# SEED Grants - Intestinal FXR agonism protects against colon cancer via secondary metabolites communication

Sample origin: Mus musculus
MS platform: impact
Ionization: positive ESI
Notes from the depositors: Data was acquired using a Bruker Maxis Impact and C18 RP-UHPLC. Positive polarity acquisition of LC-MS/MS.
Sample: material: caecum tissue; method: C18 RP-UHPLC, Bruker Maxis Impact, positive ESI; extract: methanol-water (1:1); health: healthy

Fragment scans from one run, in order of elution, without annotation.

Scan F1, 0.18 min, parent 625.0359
strong (> 10 %): 540.0058,622.0291,623.0319
weak (≤ 10 %): 455.9859,475.9940,477.9907,558.0164

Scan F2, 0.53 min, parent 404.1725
strong (> 10 %): 120.0806,166.0850,242.0955
weak (≤ 10 %): 104.0515,110.0694,112.0804,113.0462,121.0828,192.0659,198.0413,204.1803,223.0879,226.1074,237.0914,291.0978,328.1327,333.1083,384.1607

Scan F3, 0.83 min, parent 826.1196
strong (> 10 %): 188.0696,622.0286,623.0320
weak (≤ 10 %): 205.0968

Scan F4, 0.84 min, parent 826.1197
strong (> 10 %): 188.0701,622.0284,623.0327
weak (≤ 10 %): 205.0970

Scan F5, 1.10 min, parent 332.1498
strong (> 10 %): 85.0854,105.0346,149.0603,150.0635
weak (≤ 10 %): 106.0370,110.0744,120.0637,130.0880,170.0897,181.0972,183.1187,184.0712,192.1409,227.0660,254.2518,263.1151,267.0023,287.0959

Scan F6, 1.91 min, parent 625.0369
strong (> 10 %): 540.0059,622.0289,623.0328
weak (≤ 10 %): 477.9885,558.0173

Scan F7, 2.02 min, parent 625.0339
strong (> 10 %): 540.0058,622.0284,623.0316
weak (≤ 10 %): 393.9700,477.9879,558.0174

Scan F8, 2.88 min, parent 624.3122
strong (> 10 %): 540.0057,622.0287
weak (≤ 10 %): 477.9900,558.0182

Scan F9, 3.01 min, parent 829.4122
strong (> 10 %): 240.0961,257.1272,258.1057,368.1560,370.1301,387.1535,497.1973,565.3406,566.3535,735.3289,820.8889,829.4132
weak (≤ 10 %): 167.0774,388.1564,469.2021,609.2156,626.2411,645.8455

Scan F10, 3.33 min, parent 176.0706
strong (> 10 %): 103.0561,130.0656,131.0715

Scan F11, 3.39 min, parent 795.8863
strong (> 10 %): 201.1226,215.1008,229.1161,283.1729,301.1515,318.1741,321.1435,328.1819,330.1293,401.2028,429.2003,432.2208,443.2163,558.2416,620.2909,629.3107,657.3069,735.3286

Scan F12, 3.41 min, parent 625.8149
strong (> 10 %): 187.1429,541.0092,622.0273,623.0318,624.0334
weak (≤ 10 %): 478.9915,540.0063,559.0172

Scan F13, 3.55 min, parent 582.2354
strong (> 10 %): 197.1202,211.1338,212.1368
weak (≤ 10 %): 187.1179,196.1100,209.1289,210.1293,232.1014,245.1039,393.9716,399.2181,450.1462,566.4262

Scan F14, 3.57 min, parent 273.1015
strong (> 10 %): 217.0897,218.0972,219.1006,243.0923,244.0982,245.1074,246.1113
weak (≤ 10 %): 129.0617,148.0732,157.0890,170.0875,190.0652,227.0672,234.1483

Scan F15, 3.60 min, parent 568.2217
strong (> 10 %): 196.1113,197.1176,198.1218

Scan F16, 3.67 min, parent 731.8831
strong (> 10 %): 120.0805,121.0830,129.1013,201.1238,226.1176,243.1412,249.1240,267.1493,268.1549,295.1462,296.1472,355.2012,357.2140,424.1865,425.1877,469.2369,570.2865,602.3158

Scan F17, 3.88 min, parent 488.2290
strong (> 10 %): 182.0948,183.1022,184.1069
weak (≤ 10 %): 129.1008

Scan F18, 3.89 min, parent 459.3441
strong (> 10 %): 104.0539,133.0316,147.1113,150.0580,211.1322,277.2164,293.2113
weak (≤ 10 %): 102.0557,116.0719,125.0991,129.1051,133.0969,155.1027,161.1331,183.0986,189.1093,191.1068,193.1217

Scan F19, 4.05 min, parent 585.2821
strong (> 10 %): 120.0827,211.1363,297.1567,558.0143,585.2800
weak (≤ 10 %): 84.0824,104.0454,112.1196,185.1633,197.1189,298.1909,329.1540,359.0253,367.0514,404.6694,405.1745,449.1971,514.7836

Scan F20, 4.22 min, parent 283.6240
strong (> 10 %): 196.1100,197.1179,198.1201,211.1336
weak (≤ 10 %): 119.0724,158.0965,183.1035,212.1353,213.1436

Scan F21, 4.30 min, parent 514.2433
strong (> 10 %): 211.0971,211.1334,212.1368
weak (≤ 10 %): 197.1165,210.1283,227.1268

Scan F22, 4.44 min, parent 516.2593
strong (> 10 %): 197.1184,211.1334,212.1377
weak (≤ 10 %): 210.1275,211.0981,516.2603

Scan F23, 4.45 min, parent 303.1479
strong (> 10 %): 197.1178,198.1210,211.1335,212.1418
weak (≤ 10 %): 83.0979,93.0709,119.0752,120.0818,128.0641,131.0848,134.0568,145.0836,154.0719,157.0693,173.1061,183.1010,210.1255,229.1489

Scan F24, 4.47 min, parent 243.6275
strong (> 10 %): 182.0952,183.1027,184.1046,196.1117,197.1183,198.1199
weak (≤ 10 %): 181.0875

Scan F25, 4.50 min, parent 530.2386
strong (> 10 %): 183.1029,184.0843,225.1126,226.1142
weak (≤ 10 %): 224.1075,527.2962

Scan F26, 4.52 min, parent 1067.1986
strong (> 10 %): 129.1036,136.0772,169.1336,171.1131,197.1289,203.1384,302.2076,323.2082,351.2004,352.2024,456.7126,506.2567,506.7494,700.2686,799.3301,912.4179,1011.5004,1012.5008

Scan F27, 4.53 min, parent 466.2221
strong (> 10 %): 139.0518,183.0998,197.1191,198.1188
weak (≤ 10 %): 121.0411,137.0462,140.0661,159.1150,193.1203,196.1086,211.1317,237.1100,293.2115,466.2180

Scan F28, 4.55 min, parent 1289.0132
strong (> 10 %): 169.1329,197.1283,201.1063,204.0870,219.1339,229.1000,298.1819,300.1883,318.1929,351.2156,397.2467,401.1837,415.2526,416.2574,505.2543,592.2957,1270.8700,1289.0171

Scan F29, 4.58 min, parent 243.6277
strong (> 10 %): 172.0393,182.0948,183.1022,184.1064,196.1131,197.1176,198.1218
weak (≤ 10 %): 91.0504,99.0647,116.0487,144.0443,173.0414,181.0860,200.1046

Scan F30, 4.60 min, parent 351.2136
strong (> 10 %): 351.2110
weak (≤ 10 %): 95.0855,122.0341,123.0826,129.0636,133.1009,149.1354,153.0634,173.0743,181.1007,195.0966,211.1341,227.0679,238.9133,253.1537,269.9379,289.2083,349.1955

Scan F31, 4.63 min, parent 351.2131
strong (> 10 %): 93.0728,173.1297,187.1129,197.1202,233.1411,327.1825,351.2127
weak (≤ 10 %): 95.0880,101.0629,123.1138,146.0622,175.1487,193.1528,209.1217,211.0974,261.0996,264.2343,334.1982

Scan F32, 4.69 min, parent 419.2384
strong (> 10 %): 417.2348,419.2388
weak (≤ 10 %): 90.0571,95.0485,131.0836,132.0703,155.0309,161.1402,177.0880,200.9960,207.1179,211.1077,237.0640,241.0436,273.0411,291.0659,367.1543,401.2230

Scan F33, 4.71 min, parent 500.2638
strong (> 10 %): 197.1173,211.1329,212.1364,500.2630
weak (≤ 10 %): 198.1206,210.1264

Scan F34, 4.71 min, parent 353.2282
strong (> 10 %): 351.2152,353.2257
weak (≤ 10 %): 139.0747,145.0983,149.1343,159.1177,179.9858,181.0157,186.1050,189.0850,202.1585,221.0024,229.0655,231.0964,295.2257,301.8047,317.2342,334.2018

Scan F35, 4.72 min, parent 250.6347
strong (> 10 %): 196.1113,197.1174,198.1217
weak (≤ 10 %): 182.0954,211.1320

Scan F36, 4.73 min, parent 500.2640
strong (> 10 %): 197.1174,211.1331,212.1368,500.2637
weak (≤ 10 %): 196.1111,198.1209,210.1268,211.0970

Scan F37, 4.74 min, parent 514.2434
strong (> 10 %): 183.1019,225.1124,226.1148
weak (≤ 10 %): 184.0872,224.1053

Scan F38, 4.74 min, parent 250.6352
strong (> 10 %): 196.1084,197.1178,198.1200
weak (≤ 10 %): 81.0712,106.0728,165.1303,174.0688

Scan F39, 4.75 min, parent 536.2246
strong (> 10 %): 197.1183,536.2198
weak (≤ 10 %): 77.0409,147.0724,151.0879,183.0988,188.0732,198.1192,211.0986,217.0802,226.1173,247.1066,298.1552,307.1378,362.2290,438.5041

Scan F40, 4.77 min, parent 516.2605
strong (> 10 %): 183.1017,184.0870,225.1128,226.1139
weak (≤ 10 %): 182.0948,185.0891,211.1354

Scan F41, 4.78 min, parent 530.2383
strong (> 10 %): 183.1010,188.0700,197.1185,224.1047,225.1132,241.1043
weak (≤ 10 %): 184.0883,185.0867,202.1315,211.1357,216.0890,226.1115,272.1289,321.0622,413.2234,511.3135,521.1867,528.3500

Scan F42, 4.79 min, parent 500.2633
strong (> 10 %): 197.1178,211.1335,212.1367
weak (≤ 10 %): 211.0972,500.2643

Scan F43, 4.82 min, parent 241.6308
strong (> 10 %): 98.0547,183.1084,197.1192,198.1222,211.1311
weak (≤ 10 %): 81.0732,110.9783,117.0577,132.0931,153.0660,155.0802,162.0657,167.0830,172.0359,182.0965,195.1040,196.1102,214.1182

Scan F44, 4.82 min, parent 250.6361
strong (> 10 %): 98.0560,106.0706,196.1112,197.1173,198.1210,211.1339
weak (≤ 10 %): 166.0750,172.0382,182.0946,212.1375,214.1207

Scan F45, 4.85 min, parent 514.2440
strong (> 10 %): 183.1023,225.1122,226.1162
weak (≤ 10 %): 184.0886,224.1068

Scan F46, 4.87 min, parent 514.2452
strong (> 10 %): 183.1023,184.0866,225.1128,226.1155
weak (≤ 10 %): 224.1059

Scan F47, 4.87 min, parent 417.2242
strong (> 10 %): 207.0850,417.2267
weak (≤ 10 %): 135.0795,144.0446,149.1327,190.1620,201.0800,208.1866,224.1066,227.0427,230.1044,242.1195,259.1399,267.1721,281.2273,289.1394,353.1933,412.2271

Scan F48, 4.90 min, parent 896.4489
strong (> 10 %): 136.0756,217.1175,460.2535,547.2835,575.7610,625.2921,625.7921,626.2944,676.3297,681.8333,682.3357,738.3707,738.8717,763.3578,773.8909,774.3979,864.4050,865.4097

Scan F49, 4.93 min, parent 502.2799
strong (> 10 %): 196.1122,197.1181,198.1216,211.0969,211.1336,212.1017,212.1369,502.2788
weak (≤ 10 %): 183.1032,210.1274,487.2577

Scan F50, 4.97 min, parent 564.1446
strong (> 10 %): 505.1343,506.1317,564.1442
weak (≤ 10 %): 110.0738,183.1037,317.1418,446.1185,447.1175,465.2465,503.1437,507.1402,562.1508,562.3333

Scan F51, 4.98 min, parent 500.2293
strong (> 10 %): 197.1180,211.0973,211.1337,212.1372
weak (≤ 10 %): 183.1035,198.1221,212.1004

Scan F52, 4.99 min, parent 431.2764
strong (> 10 %): 329.1160,431.2731
weak (≤ 10 %): 101.0592,105.0667,124.0397,130.0891,137.0822,146.1148,185.1374,211.1384,222.0516,230.0751,303.1396,317.1639,324.2272,331.1051,370.2814,429.2654

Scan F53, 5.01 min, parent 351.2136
strong (> 10 %): 131.0858,211.1153,271.1540,277.2667,289.1788,290.1747,351.2124
weak (≤ 10 %): 105.0728,109.0646,127.0418,133.0964,137.0094,137.0917,169.1033,197.1142,206.9841,289.2156,349.1911

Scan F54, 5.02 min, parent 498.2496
strong (> 10 %): 197.1176,211.1333,212.1371
weak (≤ 10 %): 210.1273

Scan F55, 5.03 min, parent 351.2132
strong (> 10 %): 197.1195,349.1996,351.2132
weak (≤ 10 %): 101.0612,128.1043,137.0756,157.1041,172.9999,177.0533,179.0851,195.1158,198.1204,215.1303,238.0447,276.7112,288.1485,301.1497,334.2220

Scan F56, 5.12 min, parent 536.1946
strong (> 10 %): 183.1019,184.1061,263.0593
weak (≤ 10 %): 182.0963,264.0627

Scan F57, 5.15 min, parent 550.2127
strong (> 10 %): 195.1027,196.1102,277.0738,278.0770
weak (≤ 10 %): 197.1127,276.0671,279.0730

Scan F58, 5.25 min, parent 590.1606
strong (> 10 %): 531.1469,532.1520,590.1596
weak (≤ 10 %): 472.1371,529.1498,533.1516,588.1656

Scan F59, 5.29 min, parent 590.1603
strong (> 10 %): 531.1465,532.1481,590.1601
weak (≤ 10 %): 472.1307,529.1539,533.1513,588.1660

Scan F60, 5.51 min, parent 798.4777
strong (> 10 %): 110.0724,120.0807,129.1011,197.1187,198.1202,409.1590,410.1627
weak (≤ 10 %): 155.1211,168.0677,196.1117,201.1226,211.1406,235.1173,254.1574,342.1817,342.2099,485.2426,486.2455

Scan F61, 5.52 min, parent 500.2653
strong (> 10 %): 197.1170,198.1241,211.1335,212.1405,374.1957,387.1675,500.2635
weak (≤ 10 %): 210.1274,213.1413,402.1881

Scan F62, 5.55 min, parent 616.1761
strong (> 10 %): 557.1635,558.1655,616.1755
weak (≤ 10 %): 498.1504,555.1635,559.1688,614.1805

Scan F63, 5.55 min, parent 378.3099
strong (> 10 %): 305.2942,306.2953,332.3073,333.3024,334.3174,378.3094
weak (≤ 10 %): 95.0613,109.0857,119.0840,122.0771,137.0629,216.1909,303.2763,335.3244

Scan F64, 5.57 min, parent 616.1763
strong (> 10 %): 557.1627,558.1658,616.1759
weak (≤ 10 %): 498.1484,555.1680,559.1678,614.1795

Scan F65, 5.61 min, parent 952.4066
strong (> 10 %): 616.1761,617.1799,618.1765
weak (≤ 10 %): 129.1022,136.0768,614.1763,634.1833

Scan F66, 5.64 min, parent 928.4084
strong (> 10 %): 616.1771,617.1779,618.1818
weak (≤ 10 %): 614.1788

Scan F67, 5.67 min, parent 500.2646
strong (> 10 %): 212.1039,227.1288,228.1319,500.2665
weak (≤ 10 %): 213.1079,226.1200,274.1403

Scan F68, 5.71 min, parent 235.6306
strong (> 10 %): 182.0943,183.1020,184.1055,197.1166
weak (≤ 10 %): 163.0620,166.0741,169.0883,181.0867,198.1221

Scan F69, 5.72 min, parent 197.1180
strong (> 10 %): 95.0498,154.0774,155.0844,166.0736,168.0905,181.0854,182.0921,183.0970,197.1188
weak (≤ 10 %): 104.0634,143.0613,156.0845,167.0818,169.0613,169.0941,180.0817,193.0812,195.1039

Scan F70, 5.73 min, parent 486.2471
strong (> 10 %): 183.1017,197.1170,211.0973,212.0996
weak (≤ 10 %): 184.0865

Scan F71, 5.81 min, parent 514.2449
strong (> 10 %): 183.1019,225.1125,226.1169
weak (≤ 10 %): 184.0863,224.1100,512.3329

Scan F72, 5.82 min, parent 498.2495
strong (> 10 %): 183.1023,225.1125,226.1164
weak (≤ 10 %): 184.0864,224.1069

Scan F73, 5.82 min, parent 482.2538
strong (> 10 %): 196.1115,197.1181,210.1284,211.1339,212.1391,482.2533
weak (≤ 10 %): 198.1195,276.1729,467.2240

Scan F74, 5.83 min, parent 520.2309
strong (> 10 %): 197.1177,198.1214,520.2350
weak (≤ 10 %): 182.0927
